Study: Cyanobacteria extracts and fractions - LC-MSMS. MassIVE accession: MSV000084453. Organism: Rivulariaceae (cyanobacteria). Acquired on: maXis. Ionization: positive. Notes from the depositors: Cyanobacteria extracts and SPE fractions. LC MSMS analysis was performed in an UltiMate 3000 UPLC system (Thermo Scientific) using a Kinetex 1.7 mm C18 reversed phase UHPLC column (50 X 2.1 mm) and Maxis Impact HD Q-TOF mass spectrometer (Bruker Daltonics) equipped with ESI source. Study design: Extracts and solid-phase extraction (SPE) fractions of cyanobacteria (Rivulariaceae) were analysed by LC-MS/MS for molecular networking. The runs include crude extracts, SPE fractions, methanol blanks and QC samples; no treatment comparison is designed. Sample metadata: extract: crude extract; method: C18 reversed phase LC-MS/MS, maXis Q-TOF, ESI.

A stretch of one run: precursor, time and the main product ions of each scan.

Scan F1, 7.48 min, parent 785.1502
mz,Height
357.0490,1
359.0222,1
403.3106,1
420.3440,1
767.1376,1
768.1367,1
782.1916,1
782.5531,1
783.5377,1
785.1496,100

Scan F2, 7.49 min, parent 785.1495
mz,Height
194.9823,2
403.3114,6
404.3139,1
420.3402,3
781.5202,1
782.1933,1
782.5571,2
783.4288,1
783.5334,2
785.1500,100

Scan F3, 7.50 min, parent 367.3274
mz,Height
81.0349,34
95.0524,42
105.0389,35
109.0699,35
131.0582,38
133.0735,40
145.0752,100
147.0915,73
159.0931,95
367.3270,67

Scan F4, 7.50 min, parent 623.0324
mz,Height
393.9629,16
413.9702,8
415.9667,10
455.9828,14
475.9911,15
477.9857,29
540.0040,76
541.0073,8
558.0157,26
623.0314,100

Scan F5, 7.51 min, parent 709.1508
mz,Height
223.0463,1
355.0609,2
356.0639,1
357.0564,2
691.1422,1
706.4694,1
706.5227,1
707.1706,2
707.4678,2
709.1498,100

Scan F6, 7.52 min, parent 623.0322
mz,Height
331.9427,9
393.9637,19
413.9691,11
415.9655,12
455.9826,16
475.9890,17
477.9848,30
540.0038,80
558.0157,27
623.0322,100

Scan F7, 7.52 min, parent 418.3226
mz,Height
95.0540,1
133.0737,1
195.0956,1
210.0940,1
378.2905,2
415.3997,4
416.2014,1
416.3333,1
416.4102,4
418.3230,100

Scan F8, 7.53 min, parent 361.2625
mz,Height
95.0537,10
97.0675,7
105.0377,35
106.0423,11
131.0573,8
148.9997,12
319.2139,19
359.2227,9
359.3016,10
361.2624,100

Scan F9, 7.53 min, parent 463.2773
mz,Height
207.0141,4
223.0456,7
225.0254,17
281.0367,5
299.0483,18
300.0518,5
350.2112,4
378.2098,9
419.3289,3
463.2777,100

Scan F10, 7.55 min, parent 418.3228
mz,Height
107.0559,3
119.0579,2
210.0947,3
378.2881,5
380.2697,17
415.3960,7
416.2926,2
416.3207,4
416.4134,8
418.3232,100

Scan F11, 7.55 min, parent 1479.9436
mz,Height
495.3286,1
751.4679,1
752.4734,1
1419.9346,1
1479.9426,100

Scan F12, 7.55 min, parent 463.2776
mz,Height
223.0469,36
225.0256,50
281.0377,18
299.0500,53
300.0496,16
301.0453,12
378.2062,11
460.3894,11
461.4506,9
463.2767,100

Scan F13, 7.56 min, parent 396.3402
mz,Height
95.0527,35
109.0691,41
121.0721,51
135.0912,60
163.1239,36
247.2264,80
265.2372,80
282.2654,34
336.3513,100
396.3359,41

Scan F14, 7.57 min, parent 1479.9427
mz,Height
495.3244,1
751.4615,1
752.4636,1
1195.6982,1
1420.9287,1
1479.9427,100

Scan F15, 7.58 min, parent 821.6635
mz,Height
380.2689,2
420.3382,3
422.3177,100
423.3213,27
424.3246,4
819.4774,17

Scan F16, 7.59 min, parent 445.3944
mz,Height
135.0902,29
149.1069,39
174.9922,35
247.2251,54
265.2393,100
283.2502,60
341.0084,26
359.0185,29
442.3611,33
443.2921,28

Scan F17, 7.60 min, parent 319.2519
mz,Height
93.0370,50
105.0391,49
107.0544,56
121.0724,65
133.0745,49
135.0896,67
147.0909,47
149.1071,64
175.1253,54
277.2023,100

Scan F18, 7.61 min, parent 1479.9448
mz,Height
223.0436,1
351.1232,1
496.3312,1
505.3027,1
585.4003,1
751.4671,4
755.5065,1
1419.9412,1
1420.9287,1
1479.9436,100

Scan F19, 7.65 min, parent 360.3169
mz,Height
95.0531,2
103.0231,3
105.0389,100
106.0425,8
122.0677,19
123.0723,1
256.2484,6
257.2484,1
360.3167,35

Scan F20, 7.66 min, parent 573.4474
mz,Height
149.1072,1
262.2395,1
264.2560,2
282.2646,2
570.3639,1
570.4453,4
570.5140,1
571.3875,4
571.4629,4
573.4471,100

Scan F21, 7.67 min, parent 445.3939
mz,Height
95.0534,10
123.0524,9
135.0905,15
247.2252,20
265.2370,23
283.2496,22
288.2273,10
367.2892,12
442.3718,100
443.3737,35

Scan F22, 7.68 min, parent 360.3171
mz,Height
79.0189,2
81.0347,1
85.0665,1
103.0232,3
105.0390,100
106.0422,7
122.0676,16
256.2485,6
360.3172,24

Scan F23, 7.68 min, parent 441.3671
mz,Height
109.0710,5
121.0728,6
175.1255,8
191.1585,7
221.1354,7
235.1514,5
287.2237,11
423.3578,5
438.4047,6
441.3680,100

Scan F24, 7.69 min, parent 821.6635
mz,Height
355.0565,14
393.3263,20
422.3184,100
423.3185,46
450.3274,41
451.3282,18
818.4732,14
818.5843,18
819.4960,25
819.5490,21

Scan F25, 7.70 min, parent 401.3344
mz,Height
81.0353,14
95.0533,20
145.0755,12
147.0917,15
157.0758,12
159.0931,17
175.0890,28
365.3114,13
383.3230,28
401.3340,100

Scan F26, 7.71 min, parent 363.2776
mz,Height
105.0394,26
106.0449,9
109.0699,5
122.0653,4
135.0886,5
321.2253,5
334.2970,5
361.2624,5
361.3230,5
363.2780,100

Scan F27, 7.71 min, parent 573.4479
mz,Height
105.0395,5
130.0599,15
135.0885,6
262.2328,5
263.2268,5
264.2540,7
535.3371,8
570.4025,9
571.4223,24
573.4462,100

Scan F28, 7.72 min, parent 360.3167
mz,Height
103.0219,4
105.0387,100
106.0447,7
122.0668,11
124.0482,5
256.2488,6
358.1470,8
358.2083,4
358.3414,4
360.3160,48

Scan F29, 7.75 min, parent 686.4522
mz,Height
254.2346,4
350.2614,4
355.0624,4
366.2875,4
384.2963,5
394.3257,5
683.4226,9
683.5024,29
684.5076,21
686.4524,100

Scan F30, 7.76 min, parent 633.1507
mz,Height
223.0457,3
225.0421,2
286.9942,2
299.0493,2
301.0477,2
355.0603,4
356.0614,3
357.0581,8
358.0597,2
633.1498,100

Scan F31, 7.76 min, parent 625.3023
mz,Height
223.0456,16
284.9961,12
299.0493,14
355.0607,37
540.0037,12
593.2752,36
594.2783,15
622.0287,100
623.0325,27
625.3021,27

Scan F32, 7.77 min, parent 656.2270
mz,Height
223.0468,33
284.9947,29
299.0493,30
327.3344,23
355.0613,100
356.0616,46
357.0582,24
359.0189,21
371.0932,32
653.3927,19

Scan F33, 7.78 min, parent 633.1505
mz,Height
223.0456,4
225.0401,2
284.9966,2
299.0500,3
301.0483,3
355.0610,4
356.0612,4
357.0590,8
358.0591,2
633.1507,100

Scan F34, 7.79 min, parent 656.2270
mz,Height
223.0455,33
225.0272,12
239.0779,15
284.9954,26
299.0500,30
355.0605,100
356.0610,45
357.0586,23
359.0194,18
371.0943,24

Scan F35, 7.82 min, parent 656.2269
mz,Height
149.0188,12
223.0459,28
239.0776,14
284.9963,29
299.0494,29
355.0608,100
356.0610,41
357.0578,26
359.0200,15
371.0912,21

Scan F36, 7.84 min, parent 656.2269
mz,Height
223.0451,39
239.0793,16
254.2315,18
284.9969,29
299.0504,30
355.0609,100
356.0601,39
357.0583,18
359.0172,18
371.0917,21

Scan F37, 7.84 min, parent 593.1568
mz,Height
73.0107,21
149.0197,25
167.0324,24
221.0665,24
239.0783,46
266.9842,30
284.9967,74
299.0491,49
355.0604,100
356.0611,35

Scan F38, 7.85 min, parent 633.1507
mz,Height
223.0460,3
225.0407,2
284.9967,2
286.9952,2
299.0503,2
301.0483,3
355.0609,3
356.0610,3
357.0586,6
633.1503,100

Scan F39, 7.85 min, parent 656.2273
mz,Height
149.0188,23
223.0445,38
254.2322,37
284.9941,31
299.0493,34
355.0609,100
356.0594,36
357.0586,22
366.2904,28
371.0924,30

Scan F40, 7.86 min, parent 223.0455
mz,Height
73.0106,5
150.9991,5
169.0114,6
190.9798,73
191.9807,11
207.0131,81
208.0137,12
208.9926,100
209.9928,16
210.9911,9

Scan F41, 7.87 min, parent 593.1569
mz,Height
149.0200,23
167.0321,23
221.0665,21
239.0780,41
266.9851,28
284.9960,77
285.9976,20
299.0495,51
355.0606,100
356.0616,32

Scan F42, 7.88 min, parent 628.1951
mz,Height
223.0455,51
225.0257,24
281.0370,16
284.9963,39
299.0491,47
355.0602,100
356.0611,33
357.0581,20
359.0190,23
371.0919,18

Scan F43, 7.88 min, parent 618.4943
mz,Height
292.2144,31
293.1985,30
310.2252,44
311.2098,100
312.2141,21
328.2371,37
346.2491,22
540.0042,54
582.4709,21
600.4831,23

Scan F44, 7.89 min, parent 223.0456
mz,Height
150.9991,5
169.0117,8
189.0007,4
190.9804,68
191.9809,10
207.0129,75
208.0134,11
208.9925,100
209.9922,14
210.9915,10

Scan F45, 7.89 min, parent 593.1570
mz,Height
73.0107,19
221.0664,21
239.0781,45
266.9843,27
284.9956,81
285.9964,20
299.0490,48
355.0602,100
356.0607,34
357.0597,21

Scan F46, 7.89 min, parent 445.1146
mz,Height
73.0107,26
147.0403,22
149.0192,54
167.0316,58
225.0256,57
324.9766,25
341.0080,45
342.9880,25
359.0201,100
360.0211,29

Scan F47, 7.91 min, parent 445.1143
mz,Height
73.0107,31
147.0396,33
149.0197,51
167.0314,43
225.0249,62
284.9957,21
341.0092,35
342.9890,25
359.0185,100
360.0181,23

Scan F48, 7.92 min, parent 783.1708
mz,Height
200.0703,10
223.0460,3
736.5485,6
779.5418,5
780.5377,8
780.6129,6
781.1885,3
781.5167,8
781.5963,4
783.1710,100

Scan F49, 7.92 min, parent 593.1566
mz,Height
149.0187,25
221.0656,22
239.0786,46
266.9839,30
284.9964,67
299.0491,47
355.0600,100
356.0622,33
357.0574,24
563.2651,21

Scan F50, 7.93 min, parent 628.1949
mz,Height
223.0457,47
225.0257,27
284.9964,34
299.0493,46
300.0503,15
355.0605,100
356.0608,35
357.0585,17
359.0195,23
371.0922,19

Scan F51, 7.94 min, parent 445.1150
mz,Height
149.0195,59
167.0320,52
225.0243,89
324.9746,34
341.0063,49
342.9859,39
359.0190,100
360.0210,33
386.3331,35
443.3093,38

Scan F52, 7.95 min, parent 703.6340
mz,Height
265.2370,4
394.3244,4
633.1515,5
658.5032,3
700.4589,3
700.5088,5
701.4474,6
701.5140,11
701.5792,4
703.6342,100

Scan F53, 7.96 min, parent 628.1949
mz,Height
223.0452,53
225.0251,25
281.0374,17
284.9969,42
299.0497,48
355.0605,100
356.0609,38
357.0584,20
359.0191,27
371.0916,20

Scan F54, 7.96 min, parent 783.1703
mz,Height
223.0459,3
224.0470,1
225.0381,1
299.0503,2
355.0602,2
356.0620,2
357.0583,3
781.1810,1
781.5496,2
783.1704,100

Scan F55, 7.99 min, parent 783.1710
mz,Height
223.0453,3
225.0405,1
299.0485,2
301.0475,1
355.0601,2
356.0608,2
357.0589,3
413.2582,1
431.0794,1
783.1704,100

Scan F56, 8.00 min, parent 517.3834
mz,Height
105.0379,6
149.0199,8
219.1685,8
225.0246,7
299.0499,17
477.2986,7
514.4219,7
515.3717,24
515.4384,23
517.3828,100

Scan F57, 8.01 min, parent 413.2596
mz,Height
105.0390,4
159.0926,11
161.1080,9
170.9835,10
188.9949,23
199.1274,4
301.1288,66
302.1345,8
395.3577,9
413.2594,100

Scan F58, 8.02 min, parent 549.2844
mz,Height
413.2607,4
431.3418,5
435.2484,5
447.2146,6
521.2916,11
522.2955,4
546.4059,7
546.4659,4
547.3952,15
549.2849,100

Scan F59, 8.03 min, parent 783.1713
mz,Height
301.1296,6
357.0599,4
389.2968,7
393.2903,100
394.2933,25
395.2925,4
413.2598,64
414.2634,17
415.2664,3
783.1707,94

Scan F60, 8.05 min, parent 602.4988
mz,Height
84.0103,36
102.0236,59
114.0252,23
272.2443,57
294.2299,81
312.2418,100
330.2533,45
566.4766,43
584.4875,48
585.4901,20

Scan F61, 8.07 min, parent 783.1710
mz,Height
223.0453,1
299.0489,1
355.0597,4
356.0605,3
357.0597,4
359.0202,1
431.0798,1
779.5726,1
781.2043,2
783.1705,100

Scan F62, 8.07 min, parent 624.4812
mz,Height
355.0601,3
393.9632,3
455.9816,2
475.9897,3
477.9859,4
540.0039,11
541.0069,2
558.0164,3
622.0291,100
624.4814,34

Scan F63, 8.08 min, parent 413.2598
mz,Height
105.0387,100
124.0477,19
188.1215,19
301.1268,30
308.2831,45
320.2856,19
352.3495,73
353.3491,24
384.3552,22
413.2603,46

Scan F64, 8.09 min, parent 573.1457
mz,Height
223.0459,3
237.0625,8
238.0634,5
239.0601,6
283.0356,3
299.0501,5
300.0502,4
301.0476,7
357.0590,6
573.1454,100

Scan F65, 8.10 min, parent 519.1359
mz,Height
147.0401,16
149.0196,32
167.0322,28
225.0250,12
281.0377,43
299.0491,100
300.0499,26
301.0475,14
344.9666,25
415.0297,12

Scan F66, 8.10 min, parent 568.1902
mz,Height
223.0456,36
225.0257,23
237.0624,100
238.0635,21
281.0373,30
284.9964,29
299.0490,79
300.0499,21
355.0605,64
356.0610,21

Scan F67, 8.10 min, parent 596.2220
mz,Height
167.0335,26
225.0250,32
237.0620,100
238.0626,41
239.0746,36
284.9970,57
299.0491,66
311.0858,32
355.0611,62
356.0595,39

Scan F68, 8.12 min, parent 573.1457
mz,Height
223.0454,4
237.0627,11
238.0630,5
239.0606,9
283.0361,4
299.0500,7
300.0506,5
301.0471,9
357.0583,8
573.1458,100

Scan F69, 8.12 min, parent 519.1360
mz,Height
147.0399,15
149.0194,32
167.0322,30
223.0459,12
225.0252,23
281.0377,39
299.0493,100
300.0497,25
301.0474,13
344.9665,22

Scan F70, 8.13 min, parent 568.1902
mz,Height
223.0452,39
225.0253,26
237.0620,100
238.0643,23
281.0374,33
284.9969,31
299.0494,87
300.0504,22
355.0606,59
356.0612,18

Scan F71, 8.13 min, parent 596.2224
mz,Height
237.0622,31
239.0774,44
284.9976,82
285.9966,28
299.0471,65
355.0606,100
356.0605,37
593.4196,69
594.4201,45
594.5063,29

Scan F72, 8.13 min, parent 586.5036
mz,Height
114.0256,8
268.2128,20
278.2342,38
296.2458,100
297.2484,20
550.4822,30
551.4854,11
568.4917,17
583.4665,12
584.4684,8

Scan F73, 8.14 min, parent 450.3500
mz,Height
95.0535,3
109.0711,2
405.3073,2
408.3019,16
409.3044,5
447.2777,3
447.3190,4
448.2653,3
448.3441,5
450.3496,100

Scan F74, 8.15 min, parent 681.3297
mz,Height
237.0608,19
317.1976,18
390.2910,19
594.3194,100
595.3237,41
649.3054,18
678.5045,15
679.4565,21
679.5006,15
681.3298,63

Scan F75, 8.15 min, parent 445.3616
mz,Height
165.0676,100
177.0690,38
189.1049,38
191.0860,43
202.0787,44
203.0867,36
217.1035,83
231.1201,91
359.0186,35
427.3491,37

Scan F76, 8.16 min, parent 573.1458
mz,Height
95.0535,22
97.0692,12
109.0712,26
111.0874,14
123.0882,13
137.1055,11
557.6008,17
571.3929,11
571.4497,13
573.1447,100

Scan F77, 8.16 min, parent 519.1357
mz,Height
147.0400,14
149.0194,35
167.0322,28
225.0260,13
281.0374,45
299.0489,100
300.0494,28
301.0474,14
344.9664,25
517.3652,12

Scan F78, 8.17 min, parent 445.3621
mz,Height
149.0220,35
165.0673,100
167.0345,32
171.0938,30
189.1055,34
202.0780,35
203.0867,38
217.1042,41
231.1198,56
359.0179,37

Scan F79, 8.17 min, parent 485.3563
mz,Height
219.0449,19
220.0474,2
228.2111,1
283.2488,1
441.3092,1
467.3432,1
482.2850,1
483.3337,4
483.3747,5
485.3557,100

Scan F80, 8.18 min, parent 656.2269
mz,Height
142.9130,12
291.1817,3
447.2086,3
487.2415,2
607.3413,3
635.3698,3
653.4086,4
653.4707,3
653.5097,3
654.4919,100

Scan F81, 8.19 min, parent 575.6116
mz,Height
95.0530,8
109.0708,7
131.0588,8
145.0768,8
149.1068,9
201.1426,8
572.4720,8
573.1454,100
573.3984,14
573.4503,13

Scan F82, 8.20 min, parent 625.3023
mz,Height
355.0608,6
393.9609,3
477.9839,4
540.0037,11
558.0156,4
566.2867,3
593.2753,6
622.0287,100
623.0323,26
625.3026,11

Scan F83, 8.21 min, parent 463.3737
mz,Height
125.0310,17
127.0473,22
139.0488,100
177.0688,19
223.0459,15
225.0249,19
299.0493,20
347.3209,18
417.3675,25
445.3629,26

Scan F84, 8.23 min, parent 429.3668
mz,Height
95.0535,8
135.0902,5
145.0752,6
157.0770,7
159.0925,9
175.0892,14
393.3456,12
411.3553,24
412.3591,7
429.3661,100

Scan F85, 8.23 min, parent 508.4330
mz,Height
127.0474,37
139.0490,90
177.0695,18
319.2878,26
347.3214,39
417.3658,37
445.3623,77
446.3669,24
463.3740,100
464.3763,29

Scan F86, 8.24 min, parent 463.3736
mz,Height
127.0107,19
127.0470,25
137.0330,27
139.0491,100
177.0686,21
225.0255,24
299.0496,22
401.3339,23
417.3654,28
445.3632,25

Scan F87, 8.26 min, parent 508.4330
mz,Height
127.0472,47
139.0487,100
177.0679,25
319.2888,22
347.3212,38
417.3654,34
445.3628,68
446.3650,23
463.3749,88
464.3746,25

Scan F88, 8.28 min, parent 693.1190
mz,Height
128.0431,7
134.0701,1
223.0461,1
299.0500,1
301.0482,1
392.2712,4
417.0287,1
420.3040,3
691.4787,1
693.1183,100

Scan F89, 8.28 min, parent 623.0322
mz,Height
393.9623,17
413.9714,10
415.9667,9
455.9834,13
475.9890,15
477.9847,26
540.0038,86
541.0054,9
558.0149,26
623.0317,100

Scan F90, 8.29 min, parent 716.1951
mz,Height
233.2101,6
250.2375,9
262.2382,100
263.2423,19
280.2501,12
516.4745,19
517.4784,6
534.4872,16
696.5459,6
713.5404,7

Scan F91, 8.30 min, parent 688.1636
mz,Height
223.0454,88
282.2658,99
299.0494,100
355.0605,74
359.0209,65
394.3236,94
400.9759,54
415.0293,67
418.9891,83
489.0508,50

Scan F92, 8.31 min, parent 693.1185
mz,Height
128.0427,2
299.0498,1
301.0480,1
357.0572,1
402.9767,1
417.0287,1
420.9876,1
690.5201,1
691.4953,1
693.1186,100

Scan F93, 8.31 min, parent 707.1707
mz,Height
223.0460,3
299.0496,3
355.0607,5
356.0617,5
357.0590,7
359.0200,2
361.0177,3
373.0907,2
431.0820,2
707.1709,100

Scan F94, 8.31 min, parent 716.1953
mz,Height
250.2360,13
262.2380,100
263.2427,15
280.2480,14
282.2656,12
355.0620,13
394.3237,14
516.4738,21
713.1686,53
714.1682,25

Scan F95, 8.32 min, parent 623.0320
mz,Height
393.9629,17
413.9702,10
415.9665,9
455.9828,15
475.9888,17
477.9845,31
540.0035,78
541.0054,9
558.0146,23
623.0324,100

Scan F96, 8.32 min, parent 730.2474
mz,Height
223.0447,37
299.0492,36
355.0601,100
356.0624,37
357.0582,26
359.0193,52
360.0216,27
371.0927,33
429.0822,43
686.5366,42

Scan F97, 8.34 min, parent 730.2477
mz,Height
223.0453,32
284.9977,24
299.0487,37
341.0080,26
355.0601,100
356.0615,36
359.0195,55
360.0204,24
371.0928,32
429.0828,36

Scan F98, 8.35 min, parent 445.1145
mz,Height
73.0106,21
147.0400,25
149.0197,57
167.0323,48
225.0252,54
324.9759,20
341.0074,47
342.9908,22
359.0192,100
360.0201,31

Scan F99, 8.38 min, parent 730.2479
mz,Height
223.0459,29
284.9966,25
299.0498,35
355.0603,100
356.0611,44
357.0594,25
359.0200,71
360.0204,29
371.0919,31
429.0834,48

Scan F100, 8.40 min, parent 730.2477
mz,Height
223.0456,33
284.9967,29
299.0488,34
355.0612,100
356.0614,44
359.0197,67
360.0206,27
371.0913,30
429.0823,40
430.0834,26
